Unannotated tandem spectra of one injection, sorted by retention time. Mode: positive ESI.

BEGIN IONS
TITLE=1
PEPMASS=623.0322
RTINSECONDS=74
623.0323 100
540.0062 79
477.9887 32
558.0155 30
393.9710 19
475.9928 18
455.9865 17
415.9712 12
413.9770 11
541.0087 10
331.9536 8
351.9590 6
289.9435 6
457.9816 5
END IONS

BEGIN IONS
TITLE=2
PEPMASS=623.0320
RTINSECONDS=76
623.0316 100
540.0052 81
477.9896 30
558.0167 26
393.9702 18
455.9868 18
475.9913 17
413.9770 13
331.9523 11
415.9725 11
541.0082 11
351.9586 6
457.9858 5
287.9479 4
END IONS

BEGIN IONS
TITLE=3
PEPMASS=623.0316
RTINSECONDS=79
623.0320 100
540.0056 84
477.9889 33
558.0160 28
393.9705 18
455.9867 16
475.9944 16
415.9715 12
541.0081 11
413.9772 10
331.9543 10
289.9422 7
351.9597 7
353.9572 5
END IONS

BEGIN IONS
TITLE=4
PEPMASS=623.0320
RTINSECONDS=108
623.0319 100
540.0059 79
477.9897 33
558.0168 29
455.9877 19
393.9705 18
475.9941 17
413.9754 12
415.9728 11
541.0075 10
331.9531 8
351.9598 6
478.9899 4
457.9833 4
END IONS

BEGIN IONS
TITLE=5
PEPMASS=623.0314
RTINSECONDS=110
623.0331 100
540.0058 81
477.9892 33
558.0167 25
393.9702 16
475.9944 16
455.9870 16
415.9727 12
413.9769 12
541.0074 9
331.9539 9
351.9601 8
457.9836 6
289.9440 4
END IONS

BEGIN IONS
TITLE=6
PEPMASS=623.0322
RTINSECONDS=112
623.0316 100
540.0059 76
477.9892 30
558.0172 26
393.9705 17
455.9866 16
475.9929 16
415.9714 12
413.9775 11
541.0107 10
331.9536 9
351.9612 6
289.9431 6
353.9560 4
END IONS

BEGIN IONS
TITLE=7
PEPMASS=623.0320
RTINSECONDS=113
623.0315 100
540.0055 79
477.9888 30
558.0162 26
475.9936 20
393.9709 17
455.9876 17
413.9767 12
415.9725 11
331.9532 9
541.0093 8
351.9578 6
289.9434 5
457.9837 5
END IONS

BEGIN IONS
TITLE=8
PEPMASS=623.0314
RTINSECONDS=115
623.0317 100
540.0059 83
477.9890 34
558.0156 29
475.9929 19
455.9869 15
393.9713 14
413.9768 13
541.0082 11
415.9720 10
331.9542 9
351.9605 7
457.9835 6
289.9426 5
END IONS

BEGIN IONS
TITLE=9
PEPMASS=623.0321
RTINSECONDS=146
623.0319 100
540.0063 82
558.0173 32
477.9893 31
475.9937 19
455.9856 17
393.9702 15
413.9768 12
415.9721 12
331.9535 9
541.0078 7
351.9599 5
457.9839 5
289.9430 5
END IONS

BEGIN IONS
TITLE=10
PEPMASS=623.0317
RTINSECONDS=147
623.0322 100
540.0052 84
477.9893 32
558.0174 27
475.9937 18
393.9709 15
455.9879 15
415.9735 12
413.9757 12
541.0089 10
331.9544 9
351.9598 7
457.9808 5
289.9435 4
END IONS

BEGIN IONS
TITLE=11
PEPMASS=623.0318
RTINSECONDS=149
623.0318 100
540.0066 85
477.9897 33
558.0162 31
475.9934 18
393.9713 17
455.9868 16
415.9727 12
413.9764 11
541.0089 10
331.9545 9
351.9599 8
457.9845 6
289.9433 6
END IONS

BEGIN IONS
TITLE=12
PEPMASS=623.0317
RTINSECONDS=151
623.0317 100
540.0059 79
477.9877 31
558.0165 27
475.9944 18
393.9715 16
455.9880 15
415.9731 12
541.0089 11
413.9763 11
331.9535 9
351.9594 5
289.9416 5
457.9845 4
END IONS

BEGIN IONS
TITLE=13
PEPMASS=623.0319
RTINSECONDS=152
623.0323 100
540.0057 78
477.9892 34
558.0166 26
475.9931 18
393.9692 14
455.9875 13
415.9712 13
413.9778 12
541.0090 10
331.9539 8
351.9597 7
457.9825 6
289.9427 5
END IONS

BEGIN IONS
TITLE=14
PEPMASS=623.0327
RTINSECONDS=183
623.0317 100
540.0065 88
477.9894 32
558.0172 29
475.9927 18
455.9874 17
393.9707 16
413.9782 12
541.0089 10
415.9720 10
331.9538 9
351.9590 9
289.9449 5
457.9834 4
END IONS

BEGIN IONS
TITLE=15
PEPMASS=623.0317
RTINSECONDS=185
623.0318 100
540.0061 79
477.9887 28
558.0175 25
475.9938 17
393.9713 16
455.9869 14
415.9716 12
413.9766 11
541.0097 10
331.9536 9
351.9576 6
457.9849 5
353.9546 5
END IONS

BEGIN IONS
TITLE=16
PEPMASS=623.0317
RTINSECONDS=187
623.0319 100
540.0060 79
477.9893 33
558.0161 27
393.9704 19
475.9933 19
455.9872 18
413.9755 12
331.9546 12
415.9718 12
541.0092 10
351.9599 7
289.9442 5
309.9490 5
END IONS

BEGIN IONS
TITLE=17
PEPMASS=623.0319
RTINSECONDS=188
623.0316 100
540.0062 83
477.9897 31
558.0164 27
475.9930 18
393.9700 17
455.9871 14
415.9722 13
413.9755 12
331.9548 10
541.0075 10
351.9604 7
457.9827 4
269.9377 4
END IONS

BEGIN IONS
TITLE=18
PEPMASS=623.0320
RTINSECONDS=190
623.0325 100
540.0061 85
477.9893 32
558.0159 26
475.9938 19
455.9874 18
393.9703 15
413.9763 11
415.9722 10
541.0078 10
331.9543 9
351.9604 6
287.9473 5
289.9433 5
END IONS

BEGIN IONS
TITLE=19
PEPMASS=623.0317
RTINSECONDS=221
623.0322 100
540.0062 86
477.9893 32
558.0159 28
393.9715 19
475.9933 17
455.9871 17
541.0079 12
415.9726 11
413.9777 11
331.9538 10
351.9605 8
289.9433 5
559.0154 4
END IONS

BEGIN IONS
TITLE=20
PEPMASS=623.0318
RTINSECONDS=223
623.0314 100
540.0060 75
477.9896 32
558.0153 25
475.9937 19
393.9713 16
455.9872 14
415.9732 12
413.9778 11
541.0074 9
331.9533 9
351.9612 7
289.9442 5
457.9825 5
END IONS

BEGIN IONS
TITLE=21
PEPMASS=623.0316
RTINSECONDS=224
623.0321 100
540.0056 83
477.9902 34
558.0162 29
475.9940 21
393.9703 16
415.9707 14
455.9873 13
413.9778 11
541.0107 10
331.9534 8
351.9600 7
289.9425 6
457.9843 5
END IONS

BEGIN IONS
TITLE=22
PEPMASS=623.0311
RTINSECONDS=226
623.0321 100
540.0054 81
477.9890 30
558.0172 25
475.9933 20
393.9715 15
455.9880 15
415.9720 12
413.9745 12
541.0072 10
331.9527 8
351.9599 6
457.9818 6
289.9440 4
END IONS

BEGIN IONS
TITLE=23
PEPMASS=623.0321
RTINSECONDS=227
623.0317 100
540.0062 81
477.9887 34
558.0171 29
393.9691 19
455.9871 18
475.9930 16
415.9723 12
541.0089 10
413.9780 10
331.9550 10
351.9600 7
289.9440 6
457.9854 5
END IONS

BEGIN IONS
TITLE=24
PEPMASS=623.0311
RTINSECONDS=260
623.0323 100
540.0058 78
477.9894 31
558.0161 28
393.9715 17
475.9944 16
455.9878 13
413.9773 10
541.0076 10
331.9536 9
415.9707 9
351.9622 5
457.9845 4
289.9435 4
END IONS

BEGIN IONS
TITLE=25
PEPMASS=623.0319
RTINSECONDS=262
623.0323 100
540.0051 83
477.9902 30
558.0168 26
475.9947 17
393.9717 16
455.9855 14
415.9717 12
541.0110 11
413.9758 11
331.9529 8
351.9590 6
289.9441 5
457.9864 5
END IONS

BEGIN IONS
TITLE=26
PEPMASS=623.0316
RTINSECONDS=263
623.0322 100
540.0060 77
477.9898 28
558.0157 27
393.9708 18
475.9941 17
455.9859 15
415.9720 11
541.0073 10
413.9780 10
331.9539 9
351.9601 7
289.9425 6
353.9572 5
END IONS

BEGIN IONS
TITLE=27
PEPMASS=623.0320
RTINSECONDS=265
623.0322 100
540.0063 83
477.9886 31
558.0173 25
393.9709 18
475.9918 17
455.9865 16
413.9755 12
415.9732 11
541.0080 10
331.9539 8
351.9595 7
478.9906 5
289.9431 5
END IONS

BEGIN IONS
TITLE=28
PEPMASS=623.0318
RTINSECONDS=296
623.0323 100
540.0059 81
477.9897 35
558.0151 27
475.9946 18
393.9713 17
455.9869 14
415.9727 10
413.9758 10
541.0088 8
351.9604 7
331.9550 6
457.9841 6
289.9461 5
END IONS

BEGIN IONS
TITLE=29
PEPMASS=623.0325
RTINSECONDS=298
623.0321 100
540.0063 88
477.9882 31
558.0179 27
475.9937 19
393.9712 17
455.9879 17
415.9732 13
413.9768 12
541.0081 11
351.9604 9
331.9542 8
559.0188 6
329.9575 6
END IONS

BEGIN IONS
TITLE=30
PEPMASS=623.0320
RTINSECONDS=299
623.0329 100
540.0055 80
477.9903 31
558.0170 24
393.9708 18
475.9961 17
455.9865 16
415.9734 11
413.9778 9
541.0055 9
331.9536 6
289.9430 6
351.9603 5
290.9266 4
END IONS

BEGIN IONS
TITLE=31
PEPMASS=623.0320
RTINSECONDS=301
623.0328 100
540.0065 87
477.9893 29
558.0164 26
475.9945 20
455.9866 18
393.9727 16
415.9718 13
331.9541 11
541.0090 10
413.9782 10
351.9606 6
457.9816 6
353.9557 5
END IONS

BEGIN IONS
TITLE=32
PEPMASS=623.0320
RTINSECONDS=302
623.0311 100
540.0066 89
477.9909 34
558.0170 29
475.9952 21
393.9696 18
455.9858 13
541.0065 13
415.9707 10
413.9757 10
331.9547 8
351.9588 8
289.9437 6
395.9659 5
END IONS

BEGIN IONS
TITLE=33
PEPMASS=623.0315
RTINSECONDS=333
623.0325 100
540.0063 81
477.9885 28
558.0183 25
475.9950 17
393.9706 16
455.9857 14
415.9728 11
541.0084 10
413.9765 10
331.9536 9
351.9600 6
289.9456 6
291.9402 4
END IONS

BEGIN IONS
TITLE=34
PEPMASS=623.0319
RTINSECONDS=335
623.0320 100
540.0059 96
477.9888 32
558.0149 31
393.9712 21
475.9926 20
455.9861 17
415.9729 13
413.9785 12
541.0096 11
331.9528 8
351.9594 8
559.0203 6
457.9841 6
END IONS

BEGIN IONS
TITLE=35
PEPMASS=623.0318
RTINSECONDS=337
623.0322 100
540.0065 78
477.9891 31
558.0157 25
475.9933 15
393.9693 15
455.9869 13
415.9733 11
413.9776 10
331.9550 10
541.0069 8
351.9607 7
457.9842 5
269.9363 4
END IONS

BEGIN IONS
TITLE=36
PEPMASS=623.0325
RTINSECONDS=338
623.0325 100
540.0059 78
477.9888 31
558.0171 28
393.9716 18
475.9943 17
455.9872 16
541.0095 12
413.9776 11
415.9733 11
331.9540 10
351.9602 6
289.9418 5
457.9819 5
END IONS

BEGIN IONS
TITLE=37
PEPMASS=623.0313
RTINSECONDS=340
623.0316 100
540.0058 80
477.9908 29
558.0165 23
393.9709 19
475.9939 18
455.9874 15
331.9528 11
413.9761 11
541.0090 10
415.9731 8
351.9608 6
457.9819 5
289.9425 4
END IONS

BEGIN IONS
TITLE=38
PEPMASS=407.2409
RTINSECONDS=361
407.2405 100
405.2585 14
END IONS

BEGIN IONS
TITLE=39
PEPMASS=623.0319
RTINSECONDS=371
623.0317 100
540.0059 81
477.9892 30
558.0161 28
475.9952 21
393.9704 17
455.9870 15
413.9772 10
331.9551 9
541.0061 9
415.9717 9
351.9603 7
457.9821 6
289.9401 5
END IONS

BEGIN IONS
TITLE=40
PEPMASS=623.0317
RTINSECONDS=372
623.0319 100
540.0059 82
477.9897 31
558.0170 28
475.9924 19
393.9707 19
455.9877 17
413.9777 13
541.0092 12
415.9718 11
331.9550 9
457.9845 6
289.9433 6
351.9587 5
END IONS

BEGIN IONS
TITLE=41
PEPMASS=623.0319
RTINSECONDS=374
623.0327 100
540.0060 82
558.0159 27
477.9886 26
393.9709 18
475.9931 18
455.9859 14
541.0096 10
415.9730 10
413.9772 8
331.9551 8
351.9603 7
457.9834 6
125.9921 4
END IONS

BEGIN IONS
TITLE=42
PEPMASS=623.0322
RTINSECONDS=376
623.0322 100
540.0062 73
477.9900 32
558.0195 26
393.9710 18
475.9929 17
455.9863 16
415.9711 12
541.0082 11
413.9770 10
331.9551 9
351.9616 6
457.9813 5
289.9414 5
END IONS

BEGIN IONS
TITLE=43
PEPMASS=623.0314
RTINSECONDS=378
623.0314 100
540.0049 85
477.9897 29
558.0165 29
475.9922 17
455.9875 16
393.9704 14
415.9720 12
541.0071 11
413.9762 11
331.9531 7
351.9619 7
457.9831 5
289.9425 5
END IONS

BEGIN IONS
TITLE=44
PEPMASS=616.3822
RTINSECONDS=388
616.3818 100
560.3183 9
562.3378 5
561.3240 4
539.9982 3
455.9910 2
477.9941 2
413.9788 2
558.0181 2
393.9742 2
475.9907 2
END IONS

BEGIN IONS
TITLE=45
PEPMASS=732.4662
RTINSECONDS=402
732.4660 100
730.4540 15
589.5192 10
676.4009 5
591.5345 4
590.5214 4
677.4027 3
592.5372 2
674.3932 1
109.1016 1
602.3274 1
265.2555 1
294.2795 1
620.3424 1
END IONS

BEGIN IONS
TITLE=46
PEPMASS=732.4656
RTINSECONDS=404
732.4645 100
730.4496 53
589.5188 35
590.5212 15
591.5336 12
592.5356 8
676.4016 6
674.3931 4
135.1161 3
325.2763 3
121.1019 3
265.2549 3
97.1001 3
675.3897 2
END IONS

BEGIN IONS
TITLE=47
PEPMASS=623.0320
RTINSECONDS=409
623.0319 100
540.0051 80
477.9882 32
558.0176 28
455.9867 16
475.9940 15
393.9697 15
413.9786 11
541.0101 11
415.9721 10
331.9524 9
351.9579 5
457.9830 5
289.9445 5
END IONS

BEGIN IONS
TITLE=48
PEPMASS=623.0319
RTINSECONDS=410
623.0313 100
540.0061 77
477.9887 27
558.0168 26
393.9706 16
475.9935 16
455.9860 13
413.9752 10
541.0078 10
415.9720 9
331.9524 8
351.9591 5
457.9792 5
289.9425 4
END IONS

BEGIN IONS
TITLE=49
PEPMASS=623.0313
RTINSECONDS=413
623.0324 100
540.0062 80
477.9897 31
558.0160 25
475.9931 19
393.9712 17
455.9870 15
413.9772 11
415.9714 11
541.0086 10
331.9541 9
351.9607 7
289.9443 5
457.9840 4
END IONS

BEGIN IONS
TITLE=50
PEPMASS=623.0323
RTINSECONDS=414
623.0320 100
540.0053 75
558.0165 28
477.9896 25
393.9701 17
455.9858 14
475.9924 14
413.9760 12
415.9722 10
331.9536 10
541.0065 8
457.9811 6
351.9604 5
289.9435 5
END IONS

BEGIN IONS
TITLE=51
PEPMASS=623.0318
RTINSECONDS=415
623.0314 100
540.0063 72
477.9895 30
558.0175 26
475.9933 17
393.9719 15
455.9861 12
415.9717 10
413.9769 9
541.0070 8
331.9530 7
351.9616 6
289.9437 5
353.9561 4
END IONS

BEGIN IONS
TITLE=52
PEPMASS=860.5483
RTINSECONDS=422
860.5471 100
858.5354 17
804.4839 5
466.1158 3
117.0916 3
285.9155 3
END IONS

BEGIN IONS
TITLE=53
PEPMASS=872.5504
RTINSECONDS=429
872.5501 100
788.5205 6
734.4665 4
164.0082 4
816.4748 3
727.5520 3
726.4957 3
END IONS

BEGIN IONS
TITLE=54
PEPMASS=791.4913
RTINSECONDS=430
791.4918 100
735.4249 4
736.4280 2
117.0910 1
661.3501 1
549.4862 1
788.5202 1
789.5217 1
679.3779 1
429.2837 1
108.0865 1
496.3298 1
198.9765 1
554.3671 1
END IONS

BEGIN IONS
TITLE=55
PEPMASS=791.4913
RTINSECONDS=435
791.4925 100
735.4356 4
736.4257 2
661.3516 2
788.5204 1
789.5182 1
198.9740 1
99.0807 1
467.2947 1
505.3408 1
115.0779 1
679.3564 1
583.8978 1
255.1625 1
END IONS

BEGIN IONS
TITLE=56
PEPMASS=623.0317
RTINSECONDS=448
623.0323 100
540.0059 71
477.9895 26
558.0173 26
455.9882 17
475.9940 16
393.9693 14
541.0095 11
331.9536 10
413.9771 9
415.9730 9
289.9454 5
351.9611 5
457.9815 5
END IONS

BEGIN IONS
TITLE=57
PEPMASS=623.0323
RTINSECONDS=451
623.0320 100
540.0056 85
477.9896 30
558.0168 26
475.9942 17
455.9847 15
393.9688 14
331.9520 10
413.9773 10
415.9727 10
541.0107 9
351.9607 5
478.9877 4
289.9416 4
END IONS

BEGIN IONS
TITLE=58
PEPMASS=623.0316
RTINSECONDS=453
623.0323 100
540.0070 70
477.9879 24
558.0172 23
393.9690 14
455.9880 14
475.9946 14
541.0082 10
413.9763 10
415.9726 9
331.9541 6
351.9612 5
457.9820 5
287.9481 5
END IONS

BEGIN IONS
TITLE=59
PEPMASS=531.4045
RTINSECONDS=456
105.0014 100
345.2120 16
END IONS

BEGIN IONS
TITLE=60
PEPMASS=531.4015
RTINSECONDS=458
105.0010 100
73.0310 19
END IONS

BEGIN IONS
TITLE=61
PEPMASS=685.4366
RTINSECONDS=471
685.4356 100
359.0318 8
549.4910 7
195.0035 5
END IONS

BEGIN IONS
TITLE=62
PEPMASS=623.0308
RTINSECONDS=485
540.0062 100
623.0315 92
477.9886 32
558.0148 30
455.9857 15
475.9910 14
415.9720 12
413.9739 10
541.0075 10
393.9701 10
457.9879 8
331.9548 7
267.9441 6
620.4537 5
END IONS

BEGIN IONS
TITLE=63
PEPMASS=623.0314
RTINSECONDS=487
623.0316 100
540.0062 85
477.9901 30
455.9856 21
558.0138 21
475.9961 18
393.9701 15
415.9713 11
413.9764 11
289.9458 8
541.0090 8
331.9539 8
620.4451 7
457.9816 6
END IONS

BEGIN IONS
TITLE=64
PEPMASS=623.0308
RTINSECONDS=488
623.0326 100
540.0065 78
477.9893 31
558.0134 25
393.9732 21
475.9946 13
541.0069 13
455.9859 12
331.9507 10
620.4410 10
415.9723 9
413.9805 9
457.9757 5
329.9597 4
END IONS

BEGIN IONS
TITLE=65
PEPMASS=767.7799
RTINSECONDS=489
765.4667 100
195.0029 30
198.9745 27
767.7856 22
117.0898 14
409.2658 9
175.1343 9
525.3549 9
728.4989 9
575.4924 8
137.1090 7
233.1722 7
437.2025 7
764.8069 7
END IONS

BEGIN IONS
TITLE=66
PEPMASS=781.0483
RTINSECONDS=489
496.3297 100
467.3087 92
612.4112 84
186.1259 79
554.3727 76
641.4288 74
438.2868 67
779.0360 65
549.4853 63
778.7849 62
583.3947 57
699.4755 57
779.5397 55
117.0913 55
END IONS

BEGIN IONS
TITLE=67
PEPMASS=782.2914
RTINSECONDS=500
782.2898 100
409.2665 10
554.3749 8
467.3094 8
779.0267 7
380.2421 7
525.3552 7
438.2851 7
699.4781 7
313.2013 7
612.4216 6
641.4401 6
496.3340 6
175.1351 5
END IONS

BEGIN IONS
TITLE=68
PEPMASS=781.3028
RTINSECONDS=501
583.3929 100
778.7906 97
612.4135 91
454.9656 88
554.3694 82
438.2856 76
496.3239 76
215.1504 71
186.1266 69
416.2730 69
435.2859 68
583.8943 65
584.3890 58
612.9189 57
END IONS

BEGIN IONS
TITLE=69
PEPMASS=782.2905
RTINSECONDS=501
782.2890 100
496.3315 7
525.3596 7
779.0363 6
525.8509 6
435.2852 6
438.2884 5
554.3712 5
473.9880 5
474.3179 5
467.3084 5
117.0925 5
737.5011 5
779.2839 5
END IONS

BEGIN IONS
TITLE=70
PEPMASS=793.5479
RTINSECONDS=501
793.5456 100
791.4828 12
117.0912 8
554.3710 8
496.3260 7
757.5233 7
175.1339 6
435.2946 6
634.4261 6
790.2872 6
380.2469 5
467.3048 5
641.4397 5
570.0361 5
END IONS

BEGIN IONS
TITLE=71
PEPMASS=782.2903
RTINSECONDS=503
782.2904 100
554.3771 9
779.0321 8
641.4372 7
779.2835 7
551.3743 7
778.7869 7
670.9529 7
729.0029 6
699.4765 6
467.3134 6
583.3990 5
157.1229 5
447.2919 5
END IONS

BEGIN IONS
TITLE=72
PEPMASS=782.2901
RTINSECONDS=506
782.2899 100
438.2869 8
467.3042 6
380.2478 6
779.0326 6
467.8130 5
525.3522 5
583.3939 5
670.4521 4
473.9829 4
496.8351 4
513.3536 4
525.8520 4
175.1335 4
END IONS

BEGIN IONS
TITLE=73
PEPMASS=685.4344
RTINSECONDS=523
685.4355 100
683.4270 1
END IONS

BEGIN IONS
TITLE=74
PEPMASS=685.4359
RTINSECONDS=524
685.4360 100
END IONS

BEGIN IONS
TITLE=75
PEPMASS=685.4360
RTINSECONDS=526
685.4361 100
END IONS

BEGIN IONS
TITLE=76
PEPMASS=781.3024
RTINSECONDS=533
778.7858 100
493.3273 98
779.5327 97
512.6727 87
779.0369 78
554.3743 71
175.1353 69
415.9380 67
467.3108 66
554.8754 66
641.9296 66
117.0915 62
409.2683 60
496.3276 60
END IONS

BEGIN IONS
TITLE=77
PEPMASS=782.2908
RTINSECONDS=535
782.2878 100
117.0905 6
641.4305 6
525.3551 5
513.0098 5
438.2892 4
435.2878 4
583.3948 4
467.3024 4
157.1229 3
612.4107 3
779.2845 3
87.0445 3
186.1266 3
END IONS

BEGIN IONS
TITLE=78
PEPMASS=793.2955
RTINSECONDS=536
793.2938 100
791.4776 12
409.2614 12
380.2478 11
438.2888 10
670.9511 9
670.4712 9
583.4007 9
728.9996 8
455.3047 8
663.4670 8
117.0944 8
497.3344 8
175.1321 7
END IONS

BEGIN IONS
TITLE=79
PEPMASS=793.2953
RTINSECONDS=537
793.2961 100
438.2968 15
791.4787 15
409.2663 11
233.1747 9
525.3561 9
790.7902 8
791.5433 8
791.1231 8
790.5349 8
612.9074 7
117.0908 7
409.7699 6
460.3022 6
END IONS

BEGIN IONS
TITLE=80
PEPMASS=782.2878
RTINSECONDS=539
782.2879 100
554.3716 6
532.3671 4
175.1326 4
641.4387 4
467.3112 4
493.6607 4
496.3318 4
415.9395 4
779.0273 4
779.2832 4
435.2893 4
671.4638 4
778.7856 4
END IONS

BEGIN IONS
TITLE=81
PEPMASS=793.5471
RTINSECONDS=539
793.5468 100
791.4816 21
612.4144 13
728.4926 9
547.3608 9
583.3853 9
233.1736 8
99.0795 7
409.2719 7
719.4966 7
493.3280 7
571.3856 6
438.2819 6
454.9652 6
END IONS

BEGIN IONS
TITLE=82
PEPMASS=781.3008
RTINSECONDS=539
779.2872 100
778.7853 76
779.0320 74
779.5336 65
554.3663 49
728.4999 48
496.8321 47
493.6696 43
778.5293 42
454.9726 41
670.4475 39
117.0950 39
583.8952 38
474.3160 37
END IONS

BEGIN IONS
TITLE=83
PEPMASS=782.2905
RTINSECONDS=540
782.2899 100
583.3906 5
779.2854 4
699.4700 4
554.3766 4
779.4913 4
396.9310 3
778.7980 3
612.9131 3
117.0910 3
175.1318 3
371.2436 3
409.2683 3
447.2962 3
END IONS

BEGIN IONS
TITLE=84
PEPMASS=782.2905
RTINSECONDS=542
782.2899 100
117.0901 5
779.0298 5
779.2834 5
438.2899 5
525.3522 4
435.2919 4
496.3291 4
415.9435 4
496.8299 3
409.2697 3
778.7909 3
641.4358 3
780.4832 3
END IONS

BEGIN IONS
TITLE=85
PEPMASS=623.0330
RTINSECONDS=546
623.0306 100
540.0046 77
477.9916 30
455.9844 25
558.0184 25
393.9662 17
475.9970 14
541.0042 14
415.9711 11
331.9550 9
351.9630 8
620.4389 8
621.4283 7
291.9409 6
END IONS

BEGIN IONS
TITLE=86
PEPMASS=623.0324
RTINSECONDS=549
623.0328 100
540.0062 90
477.9895 27
558.0155 23
455.9869 17
475.9983 17
393.9789 16
415.9719 14
413.9765 9
351.9590 9
289.9431 8
331.9550 7
619.4379 7
329.9621 6
END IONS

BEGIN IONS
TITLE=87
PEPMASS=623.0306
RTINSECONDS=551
623.0340 100
540.0071 71
558.0172 23
477.9910 22
455.9862 15
393.9703 15
475.9916 14
226.9534 13
413.9768 13
415.9678 10
216.9216 8
158.9640 8
331.9545 7
621.4228 6
END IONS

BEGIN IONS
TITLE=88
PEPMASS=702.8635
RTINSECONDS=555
226.9518 100
158.9644 24
362.9270 19
563.5035 19
90.9771 10
564.5086 8
430.9131 5
294.9368 2
227.9566 2
294.2789 2
END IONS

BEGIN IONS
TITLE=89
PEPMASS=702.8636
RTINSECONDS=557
563.5038 100
226.9523 82
564.5051 29
158.9657 23
362.9256 16
227.9553 10
90.9773 8
239.2381 7
565.5099 6
95.0863 5
228.9500 5
135.1165 4
294.2799 3
251.2379 3
END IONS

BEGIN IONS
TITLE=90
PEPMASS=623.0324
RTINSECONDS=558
623.0314 100
540.0056 83
477.9900 30
558.0154 28
475.9939 21
455.9890 18
393.9709 16
413.9782 11
415.9716 11
331.9539 10
541.0078 10
351.9622 8
457.9790 5
373.9624 5
END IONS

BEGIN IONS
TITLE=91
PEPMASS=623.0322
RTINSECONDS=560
623.0324 100
540.0056 79
477.9892 36
558.0170 30
475.9935 18
455.9881 17
393.9712 15
541.0069 11
413.9765 10
331.9539 10
415.9744 10
351.9628 6
353.9557 4
287.9486 4
END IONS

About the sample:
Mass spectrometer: impact HD
Run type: blank
Project: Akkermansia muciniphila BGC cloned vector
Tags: Gut microbiome, Akkermansia muciniphila
Repository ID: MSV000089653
